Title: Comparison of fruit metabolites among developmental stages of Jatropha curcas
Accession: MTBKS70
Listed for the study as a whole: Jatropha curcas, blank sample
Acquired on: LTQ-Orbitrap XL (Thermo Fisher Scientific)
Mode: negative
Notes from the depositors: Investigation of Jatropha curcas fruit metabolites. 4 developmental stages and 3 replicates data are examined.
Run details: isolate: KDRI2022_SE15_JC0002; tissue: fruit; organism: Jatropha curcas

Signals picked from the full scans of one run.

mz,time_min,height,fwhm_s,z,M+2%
806.605,5.45,6.5e5,7,-,-
388.798,5.45,6.2e5,7,-,-
472.759,5.45,5.9e5,5,-,-
640.681,5.45,5.7e5,5,-,-
890.566,5.45,5.2e5,5,-,-
556.720,5.45,5.2e5,5,-,-
808.603,5.45,5.0e5,5,-,-
896.523,5.45,3.1e5,5,-,-
348.844,5.45,2.3e5,7,-,-
874.593,5.45,1.5e5,5,-,-
304.920,5.45,1.1e5,12,-,-
364.869,5.47,5.3e5,10,-,-
112.986,5.47,4.9e5,10,-,-
432.063,5.47,2.3e5,14,-,-
1144.452,5.47,2.2e5,12,-,-
516.024,5.47,1.7e5,9,-,-
302.923,5.47,1.7e5,16,-,-
973.550,5.47,1.6e5,9,-,-
366.867,5.47,1.5e5,7,-,-
450.829,5.47,1.4e5,7,-,-
952.597,5.47,1.4e5,7,-,-
847.608,5.47,1.3e5,9,-,-
786.673,5.47,1.2e5,7,-,-
930.572,5.47,1.2e5,9,-,-
534.789,5.47,1.1e5,9,-,-
1038.557,5.47,1.1e5,7,-,-
342.983,5.50,8.6e5,9,-,-
333.059,5.50,8.0e5,7,-,-
426.944,5.50,7.8e5,9,-,-
280.908,5.50,4.7e5,10,-,-
632.823,5.50,4.3e5,9,-,-
1138.492,5.50,4.0e5,9,-,-
448.830,5.50,4.0e5,10,-,-
532.791,5.50,3.8e5,10,-,-
800.745,5.50,3.8e5,9,-,-
716.784,5.50,3.6e5,9,-,-
884.706,5.50,3.3e5,9,-,-
758.668,5.50,3.2e5,9,-,-
616.753,5.50,3.1e5,10,-,-
548.861,5.50,3.0e5,7,-,-
968.668,5.50,2.9e5,7,-,-
196.947,5.50,2.5e5,10,-,-
464.900,5.50,2.4e5,7,-,-
868.636,5.50,2.1e5,7,-,-
1056.531,5.50,2.0e5,9,-,-
784.675,5.50,2.0e5,9,-,-
886.704,5.50,1.7e5,7,-,-
802.744,5.50,1.6e5,10,-,-
666.720,5.50,1.5e5,7,1,-
1220.454,5.50,1.5e5,7,-,-
801.697,5.50,1.5e5,7,-,-
618.751,5.50,1.5e5,7,-,-
702.712,5.50,1.5e5,9,-,-
634.820,5.50,1.5e5,9,-,-
870.634,5.50,1.4e5,7,-,-
793.661,5.50,1.3e5,7,-,-
1138.589,5.50,1.3e5,7,-,-
954.595,5.50,1.3e5,7,-,-
1036.560,5.50,1.2e5,7,-,-
751.681,5.50,1.2e5,7,-,-
709.700,5.50,1.2e5,12,-,-
877.622,5.50,1.2e5,7,-,-
968.571,5.53,9.1e5,9,1,81
1054.531,5.53,6.2e5,9,-,-
241.012,5.53,5.9e5,7,-,-
1052.532,5.53,5.5e5,9,1,-
565.047,5.53,5.2e5,7,-,-
510.906,5.53,4.9e5,9,-,-
759.668,5.53,4.6e5,9,1,-
675.707,5.53,4.4e5,9,1,-
302.135,5.53,3.8e5,14,-,-
1136.494,5.53,3.4e5,9,1,-
674.707,5.53,3.3e5,9,-,-
843.628,5.53,3.2e5,9,1,-
594.867,5.53,3.1e5,9,-,-
468.800,5.53,2.9e5,10,-,-
720.683,5.53,2.9e5,14,-,-
636.722,5.53,2.9e5,10,-,-
552.761,5.53,2.8e5,10,-,-
324.973,5.53,2.8e5,7,-,-
340.091,5.53,2.7e5,10,-,-
972.568,5.53,2.4e5,9,-,-
928.590,5.53,2.4e5,9,-,-
384.839,5.53,2.4e5,10,-,-
927.590,5.53,2.4e5,7,-,-
424.052,5.53,2.4e5,9,-,-
1222.454,5.53,2.1e5,9,-,-
603.002,5.53,1.7e5,7,-,-
1140.494,5.53,1.6e5,7,-,-
835.642,5.53,1.5e5,7,-,-
300.878,5.53,1.4e5,9,-,-
462.008,5.53,1.2e5,9,-,-
305.027,5.53,1.1e5,5,-,-
545.969,5.56,2.2e5,7,-,-
762.649,5.56,2.0e5,9,-,-
761.649,5.56,1.8e5,9,-,-
629.931,5.56,1.4e5,9,-,-
1098.491,5.56,1.4e5,9,-,-
713.891,5.56,1.3e5,7,-,-
719.669,5.56,1.2e5,9,-,-
